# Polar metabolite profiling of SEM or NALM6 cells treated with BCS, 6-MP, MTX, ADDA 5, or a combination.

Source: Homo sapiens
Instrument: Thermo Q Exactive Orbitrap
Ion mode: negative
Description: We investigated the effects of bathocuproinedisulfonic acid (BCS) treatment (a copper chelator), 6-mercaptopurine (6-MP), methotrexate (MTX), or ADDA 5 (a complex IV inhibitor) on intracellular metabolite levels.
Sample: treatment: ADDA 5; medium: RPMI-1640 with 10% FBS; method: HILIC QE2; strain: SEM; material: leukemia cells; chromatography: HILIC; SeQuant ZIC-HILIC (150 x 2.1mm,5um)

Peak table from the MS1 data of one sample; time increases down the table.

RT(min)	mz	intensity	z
8.40	290.057	2.8e5	-
8.40	335.026	2.7e5	-
8.41	160.993	1.7e6	-
8.41	664.119	4.1e5	1
8.41	185.010	3.6e5	-
8.41	391.001	2.6e5	-
8.41	279.040	2.3e5	-
8.41	249.043	2.1e5	-
8.43	357.058	6.5e5	1
8.43	202.037	4.5e5	-
8.43	259.057	4.2e5	-
8.43	165.068	3.7e5	-
8.43	168.013	3.3e5	-
8.43	273.062	2.8e5	-
8.43	130.982	2.5e5	-
8.43	135.057	2.3e5	-
8.43	310.998	2.0e5	-
8.46	281.051	2.3e6	-
8.46	174.042	1.2e6	-
8.46	286.057	8.7e5	1
8.46	263.041	7.8e5	-
8.46	156.031	4.1e5	-
8.46	461.105	3.5e5	-
8.46	155.001	3.1e5	-
8.46	126.021	3.1e5	-
8.46	88.988	2.9e5	-
8.46	261.072	2.2e5	-
8.46	285.049	2.0e5	-
8.47	348.057	9.6e5	1
8.48	88.040	1.8e6	-
8.48	226.013	6.3e5	-
8.48	334.058	3.5e5	-
8.48	330.047	3.1e5	-
8.48	158.994	3.0e5	-
8.48	245.078	2.8e5	-
8.48	379.088	2.7e5	-
8.48	331.029	2.7e5	-
8.48	437.075	2.1e5	-
8.50	317.032	3.0e6	-
8.50	362.042	1.2e6	-
8.50	288.041	1.2e6	-
8.50	381.048	1.0e6	1
8.50	353.053	1.0e6	-
8.50	323.043	1.0e6	-
8.50	262.057	9.5e5	-
8.50	351.038	9.3e5	1
8.50	316.036	7.5e5	-
8.50	405.068	3.8e5	1
8.50	72.993	3.6e5	-
8.50	218.031	3.5e5	-
8.50	358.040	3.1e5	-
8.50	435.059	2.8e5	-
8.50	305.032	2.5e5	-
8.50	309.083	2.4e5	-
8.50	73.029	2.3e5	-
8.50	347.062	2.1e5	-
8.50	387.057	2.1e5	-
8.50	347.043	2.0e5	-
8.50	361.058	2.0e5	-
8.50	250.029	2.0e5	-
8.52	316.068	1.6e6	1
8.52	362.054	5.2e5	-
8.53	144.971	2.5e6	-
8.53	235.046	1.1e6	1
8.53	160.026	7.5e5	-
8.53	319.048	7.3e5	-
8.53	216.994	3.7e5	-
8.53	72.017	3.7e5	-
8.53	315.017	3.2e5	-
8.53	305.015	2.9e5	-
8.53	304.068	2.9e5	-
8.53	466.084	2.7e5	-
8.53	423.005	2.7e5	-
8.53	378.049	2.4e5	-
8.53	352.089	2.3e5	-
8.53	273.042	2.2e5	-
8.53	373.078	2.2e5	-
8.53	229.036	2.2e5	-
8.53	360.038	2.0e5	-
8.55	375.998	4.7e5	1
8.55	318.036	2.3e5	-
8.55	283.987	2.1e5	-
8.55	389.053	2.0e5	-
8.55	144.008	2.9e6	-
8.55	320.062	2.2e6	1
8.55	182.010	2.1e6	-
8.55	83.014	1.1e6	-
8.55	229.977	1.0e6	-
8.55	298.025	1.0e6	-
8.55	200.021	6.9e5	-
8.55	86.001	5.8e5	-
8.55	378.037	5.7e5	-
8.55	344.042	3.2e5	1
8.55	232.047	3.2e5	-
8.55	408.059	3.1e5	-
8.55	307.031	2.9e5	-
8.55	491.049	2.5e5	-
8.55	297.006	2.3e5	-
8.55	359.024	2.2e5	-
8.55	331.067	2.2e5	-
8.55	374.054	2.1e5	-
8.58	116.008	2.0e6	-
8.58	182.989	1.5e6	-
8.58	247.046	1.4e6	-
8.58	249.025	9.9e5	-
8.58	364.041	8.8e5	-
8.58	390.049	7.3e5	-
8.58	202.974	6.3e5	-
8.58	154.016	6.0e5	-
8.58	222.992	5.1e5	-
8.58	301.037	4.6e5	-
8.58	333.027	3.9e5	-
8.58	217.036	3.8e5	-
8.58	350.042	3.4e5	-
8.58	297.023	3.2e5	-
8.58	290.088	3.0e5	-
8.58	264.072	2.9e5	-
8.58	115.038	2.5e5	-
8.58	226.018	2.1e5	-
8.58	445.043	2.1e5	-
8.58	360.026	2.1e5	-
8.58	377.035	2.0e5	-
8.60	409.043	1.2e6	-
8.60	379.033	1.9e6	1
8.60	344.031	1.4e6	-
8.60	127.005	1.2e6	-
8.60	214.997	9.4e5	-
8.60	313.018	8.4e5	-
8.60	406.044	4.0e5	1
8.60	512.089	3.5e5	1
8.60	244.046	2.8e5	-
8.60	331.048	2.4e5	-
8.60	236.078	2.2e5	-
8.60	236.998	2.0e5	-
8.63	390.037	3.5e6	-
8.63	143.000	3.3e6	-
8.63	145.027	1.4e6	-
8.63	96.970	9.9e5	-
8.63	208.986	7.4e5	-
8.63	361.022	3.9e5	-
8.63	202.036	3.9e5	-
8.63	393.048	3.0e5	-
8.63	245.039	3.0e5	-
8.63	439.073	2.4e5	-
8.63	233.155	2.4e5	-
8.63	395.083	2.4e5	-
8.63	356.040	2.2e5	-
8.63	381.981	1.9e5	-
8.65	215.033	6.1e5	-
8.65	134.047	4.9e5	-
8.65	131.025	4.0e5	-
8.65	586.992	3.5e5	1
8.65	339.046	3.3e5	-
8.65	422.004	2.5e5	-
8.65	248.078	2.4e5	-
8.65	402.068	2.1e5	-
8.65	289.056	1.9e5	-
8.68	293.040	4.0e5	-
8.68	506.981	3.4e5	-
8.68	281.028	3.2e5	-
8.68	405.029	3.1e5	1
8.70	401.065	6.1e5	-
8.70	98.967	3.4e5	-
8.70	324.065	2.5e5	-
8.70	400.068	2.2e5	-
8.70	423.059	2.1e5	-
8.70	217.030	1.9e5	-
8.72	226.997	2.4e6	-
8.72	231.051	1.2e6	1
8.72	423.089	1.1e6	1
8.72	515.089	4.0e5	1
8.72	393.079	3.8e5	-
8.72	123.021	3.6e5	-
8.72	371.046	2.6e5	-
8.72	395.064	2.3e5	-
8.72	325.041	2.3e5	-
8.72	74.025	2.2e5	-
8.74	307.031	2.4e5	-
8.75	141.032	2.3e6	-
8.75	118.052	8.5e5	-
8.75	228.994	7.8e5	-
8.75	308.099	6.1e5	1
8.75	123.063	3.8e5	-
8.75	292.074	2.7e5	1
8.77	364.057	1.8e6	-
8.77	305.051	1.2e6	-
8.77	234.062	9.9e5	-
8.77	242.080	7.9e5	1
8.77	375.085	7.2e5	-
8.77	139.053	5.5e5	-
8.77	391.088	4.7e5	-
8.77	562.954	2.8e5	-
8.77	100.040	2.4e5	-
8.77	355.052	2.3e5	-
8.77	312.065	2.2e5	-
8.77	142.016	1.9e5	-
8.80	161.010	3.5e6	1
8.80	94.981	2.1e6	-
8.80	215.056	6.6e5	-
8.80	357.067	3.9e5	-
8.80	294.083	3.5e5	-
8.80	237.062	3.4e5	-
8.80	165.096	3.3e5	-
8.80	484.019	3.0e5	-
8.80	211.002	3.0e5	-
8.80	98.025	2.8e5	-
8.80	333.046	2.4e5	-
8.80	118.016	2.2e5	-
8.80	155.001	2.1e5	-
8.80	317.050	2.0e5	-
8.80	114.021	1.9e5	-
8.80	138.003	1.9e5	-
8.82	439.149	7.9e5	1
8.82	309.064	2.5e6	-
8.82	337.058	2.3e6	-
8.82	130.052	2.0e6	1
8.82	311.062	1.8e6	-
8.82	233.067	6.8e5	-
8.82	179.021	6.7e5	-
8.82	295.067	2.8e5	-
8.82	139.986	2.4e5	-
8.82	223.000	2.1e5	-
8.84	353.053	1.1e6	-
8.84	308.067	6.3e5	1
8.85	171.007	1.5e6	-
8.85	125.026	1.2e6	-
8.85	369.085	8.3e5	1
8.85	353.070	8.2e5	1
8.85	80.965	6.8e5	-
8.85	155.036	6.3e5	-
8.85	336.063	6.0e5	-
8.85	143.036	5.5e5	-
8.85	422.143	4.4e5	1
8.85	187.023	4.4e5	-
8.85	318.096	4.4e5	-
8.85	197.023	4.1e5	-
8.85	159.031	3.7e5	-
8.85	352.057	3.7e5	-
8.85	276.072	3.7e5	-
8.85	284.041	3.6e5	-
8.85	213.982	3.4e5	-
8.85	162.042	3.3e5	-
8.85	137.026	2.6e5	-
8.85	355.034	2.6e5	1
8.85	368.088	2.1e5	-
8.85	448.123	2.1e5	-
8.87	373.045	3.7e5	1
8.87	75.009	1.1e6	-
8.87	256.096	6.9e5	1
8.87	163.075	6.7e5	-
8.87	251.077	4.0e5	-
8.87	310.067	2.9e5	-
8.87	186.042	2.3e5	-
8.87	578.949	2.1e5	-
8.89	372.023	4.7e5	-
8.90	291.072	1.5e6	-
8.90	124.000	5.2e5	-
8.90	154.063	4.8e5	-
8.90	280.028	4.1e5	1
8.90	199.983	4.1e5	-
8.90	407.083	2.5e5	-
8.90	173.046	2.3e5	-
8.90	124.018	2.2e5	-
8.91	469.100	3.1e5	-
8.92	371.019	2.6e6	-
8.92	439.090	1.7e6	1
8.92	229.036	3.8e5	-
8.94	383.064	1.2e6	1
8.94	287.041	4.3e5	-
8.94	438.094	4.1e5	-
8.94	247.046	1.3e6	1
8.94	377.054	5.4e5	-
8.94	123.010	3.4e5	-
8.94	92.047	2.8e5	-
8.94	110.026	2.7e5	-
8.94	172.026	2.4e5	-
8.94	252.034	2.3e5	-
8.94	367.069	2.0e5	-
8.94	185.987	1.9e5	-
8.96	334.078	2.1e6	1
8.97	168.013	2.3e6	-
8.97	151.005	2.1e6	1
8.97	335.043	1.8e6	-
8.97	212.076	1.0e6	-
8.97	133.042	7.8e5	-
8.97	351.038	5.5e5	-
8.97	334.047	5.0e5	-
8.97	380.064	4.4e5	1
8.97	428.095	4.1e5	1
8.97	382.080	3.6e5	-
8.97	381.048	3.4e5	-
8.97	193.036	3.2e5	-
8.97	168.055	3.1e5	-
8.97	362.042	2.8e5	-
8.97	338.062	2.8e5	-
8.97	167.000	2.2e5	-
8.97	381.084	2.0e5	-
8.97	364.069	1.9e5	-
8.99	169.063	9.3e5	-
8.99	419.064	5.6e5	1
8.99	271.057	5.2e5	1
8.99	321.081	4.5e5	-
8.99	255.992	2.9e5	-
8.99	320.965	2.8e5	-
8.99	128.000	2.6e5	-
8.99	418.068	1.9e5	-
9.01	343.042	2.8e6	1
9.01	335.062	1.5e6	-
9.01	563.949	1.0e6	1
9.02	435.078	2.4e6	1
9.02	137.037	5.0e5	-
9.02	121.031	3.6e5	-
9.02	377.073	3.2e5	-
9.02	143.109	2.8e5	-
9.02	144.032	2.4e5	-
9.02	377.084	2.0e5	-
9.02	115.078	1.9e5	-
9.04	465.070	3.3e5	-
9.04	401.057	2.5e5	-
9.04	245.030	3.4e6	1
9.04	89.024	1.3e6	-
9.04	346.056	9.6e5	1
9.04	102.020	5.1e5	-
9.04	149.037	4.9e5	-
9.04	168.044	3.8e5	-
9.04	333.027	2.4e5	-
9.04	454.056	2.1e5	-
9.06	383.986	4.7e5	-
9.07	391.033	8.9e5	1
9.07	409.043	4.4e5	-
9.07	541.057	2.9e5	1
9.07	408.059	2.9e5	1
9.07	379.033	2.7e5	-
9.07	445.043	1.9e5	-
9.09	152.990	1.4e6	-
9.09	138.987	1.3e6	-
9.09	349.058	1.3e6	1
9.09	169.993	1.2e6	-
9.09	229.987	8.4e5	-
9.09	363.038	8.0e5	-
9.09	364.991	6.3e5	-
9.09	319.048	5.5e5	-
9.09	332.063	4.9e5	-
9.09	171.031	4.3e5	-
9.09	275.013	4.3e5	-
9.09	122.992	4.0e5	-
9.09	362.993	4.0e5	-
9.09	426.937	3.3e5	-
9.09	121.042	3.1e5	-
9.09	123.058	3.0e5	-
9.09	390.037	2.9e5	-
9.09	260.993	2.4e5	-
9.09	277.943	2.4e5	-
9.11	662.104	2.1e6	1
9.11	540.054	1.6e6	-
9.11	317.032	3.7e5	-
9.11	347.043	3.5e5	-
9.11	348.062	2.6e5	-
9.12	151.052	1.1e6	-
9.12	199.037	9.8e5	-
9.12	449.075	4.8e5	1
9.12	363.057	4.8e5	-
9.12	148.034	4.4e5	-
9.12	141.021	4.2e5	-
9.12	76.970	3.4e5	-
9.12	264.072	2.6e5	-
9.12	386.042	2.6e5	-
9.12	421.063	2.3e5	-
9.14	374.042	2.4e6	-
9.14	368.056	1.8e6	-
9.14	387.038	9.6e5	1
9.14	203.021	8.6e5	-
9.14	201.022	4.8e5	-
9.14	429.048	4.2e5	-
9.14	322.022	3.9e5	-
9.14	280.067	3.7e5	-
9.14	390.049	3.4e5	1
9.14	309.915	3.1e5	-
9.14	437.020	3.1e5	-
9.14	447.059	2.9e5	-
9.14	448.078	2.3e5	-
9.14	306.054	2.3e5	-
9.14	360.094	2.2e5	-
9.14	394.052	2.0e5	-
9.14	393.067	1.8e5	-
9.14	390.998	1.8e5	-
9.16	192.024	2.1e6	-
9.16	86.000	1.1e6	-
9.16	351.042	7.6e5	-
9.16	88.988	6.0e5	-
9.16	109.042	4.2e5	-
9.16	303.967	3.5e5	-
9.16	417.048	2.7e5	-
9.16	522.089	2.6e5	-
9.16	262.065	2.3e5	-
9.18	379.052	6.1e5	-
9.18	369.057	4.6e5	-
9.19	217.047	2.8e6	-
9.19	127.053	1.8e6	-
9.19	607.939	1.8e6	1
